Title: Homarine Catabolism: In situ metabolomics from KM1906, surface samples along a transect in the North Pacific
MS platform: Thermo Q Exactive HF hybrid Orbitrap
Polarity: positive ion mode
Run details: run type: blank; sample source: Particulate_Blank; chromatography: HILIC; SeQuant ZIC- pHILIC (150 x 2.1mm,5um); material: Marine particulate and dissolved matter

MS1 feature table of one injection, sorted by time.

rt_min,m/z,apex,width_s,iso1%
15.43,199.053,3.3e4,20,-
15.43,157.134,2.9e4,10,-
15.45,163.033,7.8e4,72,-
15.45,83.039,4.1e4,17,-
15.45,85.077,3.5e4,8,-
15.45,398.968,3.5e4,11,-
15.45,159.065,3.1e4,5,-
15.45,153.033,2.9e4,25,-
15.45,242.996,2.9e4,18,-
15.45,171.138,2.7e4,12,-
15.47,216.095,6.0e4,36,-
15.47,415.982,4.2e4,33,-
15.47,503.913,3.2e4,8,-
15.47,234.186,2.3e4,13,-
15.48,239.985,8.3e4,140,-
15.48,360.181,4.7e4,46,-
15.48,247.961,3.6e4,39,-
15.48,498.917,2.8e4,10,-
15.50,159.975,3.2e4,15,-
15.50,223.021,2.7e4,17,-
15.51,192.954,3.2e4,12,-
15.51,314.147,2.3e4,8,-
15.53,350.017,4.4e4,13,-
15.53,130.086,2.6e4,10,-
15.53,502.915,2.4e4,7,-
15.53,140.024,2.4e4,6,-
15.54,184.075,3.4e4,57,-
15.56,227.255,4.1e4,6,-
15.56,499.952,4.1e4,96,-
15.56,115.558,2.4e4,9,-
15.57,452.928,2.9e4,6,-
15.57,115.076,2.6e4,7,-
15.57,87.056,2.6e4,16,-
15.57,88.051,2.5e4,10,-
15.57,240.142,2.3e4,11,-
15.59,91.543,7.9e4,5,-
15.59,104.050,4.9e4,8,-
15.59,343.154,3.9e4,44,-
15.59,101.108,2.7e4,14,-
15.60,122.072,4.9e4,50,-
15.60,101.028,4.2e4,5,-
15.60,302.998,2.9e4,13,-
15.60,172.153,2.6e4,5,-
15.62,167.013,3.0e4,17,-
15.62,470.939,2.6e4,7,-
15.62,183.078,2.5e4,5,-
15.63,64.017,5.8e4,26,-
15.63,543.942,2.8e4,44,-
15.65,647.884,3.3e4,13,-
15.65,175.990,3.1e4,15,-
15.65,228.019,2.9e4,9,-
15.65,98.978,2.8e4,19,-
15.65,167.154,2.6e4,6,-
15.65,143.003,2.3e4,5,-
15.66,157.134,3.5e4,10,-
15.66,230.085,2.9e4,8,-
15.66,141.014,2.7e4,19,-
15.68,290.269,4.8e4,28,-
15.68,229.199,3.1e4,6,-
15.69,91.055,8.3e4,118,-
15.69,144.031,3.3e4,5,-
15.69,242.996,2.4e4,10,-
15.71,89.108,3.3e4,34,-
15.71,375.116,2.5e4,9,-
15.72,218.003,3.2e4,14,-
15.72,99.067,3.2e4,9,-
15.72,167.107,3.2e4,7,-
15.74,61.049,4.7e4,86,-
15.74,227.024,3.2e4,23,-
15.74,272.143,2.9e4,11,-
15.74,151.097,2.6e4,16,-
15.75,260.009,3.7e4,39,-
15.75,130.086,3.2e4,10,-
15.75,192.954,3.0e4,11,-
15.75,123.985,2.5e4,9,-
15.77,254.999,4.9e4,34,-
15.77,109.102,4.2e4,8,-
15.77,239.964,3.3e4,14,-
15.77,62.982,3.0e4,9,-
15.77,536.166,2.5e4,6,-
15.78,105.034,3.8e4,101,-
15.78,105.074,3.2e4,18,-
15.78,127.112,2.8e4,9,-
15.78,230.140,2.7e4,4,-
15.78,173.081,2.6e4,6,-
15.80,197.995,3.8e4,25,-
15.80,126.067,2.7e4,18,-
15.81,167.154,2.6e4,8,-
15.83,272.970,3.4e4,22,-
15.83,523.896,3.1e4,21,-
15.83,214.972,2.5e4,16,-
15.84,185.026,7.1e4,156,-
15.84,145.934,4.0e4,15,-
15.84,497.919,3.3e4,18,-
15.84,327.001,3.0e4,17,-
15.84,122.097,2.6e4,6,-
15.86,213.972,2.8e4,5,-
15.87,202.040,2.6e4,9,-
15.87,153.033,2.5e4,14,-
15.89,191.957,3.2e4,28,-
15.89,143.040,2.7e4,12,-
15.89,102.536,2.7e4,8,-
15.89,626.911,2.5e4,8,-
15.90,83.038,6.6e4,34,-
15.90,297.049,4.3e4,137,-
15.90,290.269,3.3e4,21,-
15.92,227.256,4.8e4,17,-
15.92,261.006,4.7e4,44,-
15.92,199.169,4.1e4,93,-
15.92,171.138,4.1e4,34,-
15.92,398.968,3.8e4,27,-
15.92,99.988,3.5e4,34,-
15.92,242.996,2.8e4,17,-
15.92,73.065,2.6e4,13,-
15.93,136.062,4.4e4,98,-
15.93,85.051,3.7e4,8,-
15.93,83.039,3.4e4,6,-
15.95,212.165,3.6e4,7,-
15.95,228.019,3.0e4,24,-
15.95,127.076,2.6e4,5,-
15.96,180.073,4.0e4,36,-
15.96,304.993,2.6e4,9,-
15.98,227.262,2.9e4,6,-
15.98,67.042,2.8e4,50,-
15.98,123.112,2.6e4,5,-
15.98,137.056,2.5e4,22,-
15.98,312.041,2.5e4,9,-
15.99,151.097,3.7e4,6,-
15.99,215.164,3.0e4,34,-
15.99,111.081,2.4e4,7,-
16.01,195.088,4.0e4,64,-
16.01,503.913,3.9e4,7,-
16.01,394.007,3.7e4,113,-
16.01,142.996,3.4e4,12,-
16.01,179.054,3.0e4,24,-
16.02,98.097,4.0e4,65,-
16.02,544.939,4.0e4,81,-
16.02,188.924,3.9e4,44,-
16.02,167.107,2.4e4,6,-
16.04,165.051,1.0e5,132,-
16.04,208.128,3.4e4,13,-
16.04,99.067,2.6e4,8,-
16.04,209.154,2.6e4,9,-
16.05,73.077,4.0e4,16,-
16.05,350.017,3.8e4,27,-
16.05,267.977,3.4e4,34,-
16.05,229.199,3.3e4,7,-
16.05,84.056,3.2e4,13,-
16.05,498.917,3.1e4,8,-
16.05,543.943,3.1e4,5,-
16.07,104.050,4.1e4,15,-
16.07,260.009,3.5e4,16,-
16.07,219.989,2.5e4,16,-
16.07,212.165,2.5e4,8,-
16.08,183.036,4.0e4,12,-
16.08,201.001,3.5e4,11,-
16.08,353.982,3.3e4,7,-
16.08,316.000,3.0e4,24,-
16.08,310.988,2.4e4,7,-
16.10,122.687,3.4e4,47,-
16.10,164.136,3.1e4,9,-
16.10,223.021,2.8e4,11,-
16.10,492.324,2.4e4,6,-
16.11,241.025,2.8e4,9,-
16.11,98.990,2.7e4,8,-
16.11,230.140,2.6e4,15,-
16.11,266.956,2.5e4,9,-
16.13,101.028,5.4e4,14,-
16.13,336.326,4.3e4,43,-
16.13,191.957,3.5e4,10,-
16.13,214.971,2.9e4,12,-
16.13,141.014,2.6e4,6,-
16.13,198.185,2.5e4,7,-
16.13,97.065,2.3e4,15,-
16.14,247.961,3.6e4,20,-
16.16,230.085,2.7e4,10,-
16.16,122.097,2.4e4,5,-
16.16,307.957,2.3e4,10,-
16.17,159.008,2.9e4,20,-
16.20,309.992,3.5e4,7,-
16.20,122.072,3.1e4,15,-
16.20,88.051,2.4e4,22,-
16.22,73.066,3.6e4,5,-
16.22,345.942,3.2e4,13,-
16.22,236.953,2.3e4,12,-
16.23,135.102,5.7e4,6,-
16.25,179.054,3.8e4,10,-
16.25,128.107,2.7e4,14,-
16.25,304.993,2.5e4,9,-
16.25,192.062,2.4e4,5,-
16.26,312.041,3.2e4,18,-
16.26,143.003,2.7e4,4,-
16.28,500.949,3.9e4,13,-
16.28,499.952,3.5e4,15,-
16.28,86.097,3.0e4,33,-
16.28,143.040,2.9e4,6,-
16.28,536.166,2.7e4,5,-
16.28,101.060,2.5e4,6,-
16.30,647.884,3.4e4,35,-
16.30,159.065,3.2e4,34,-
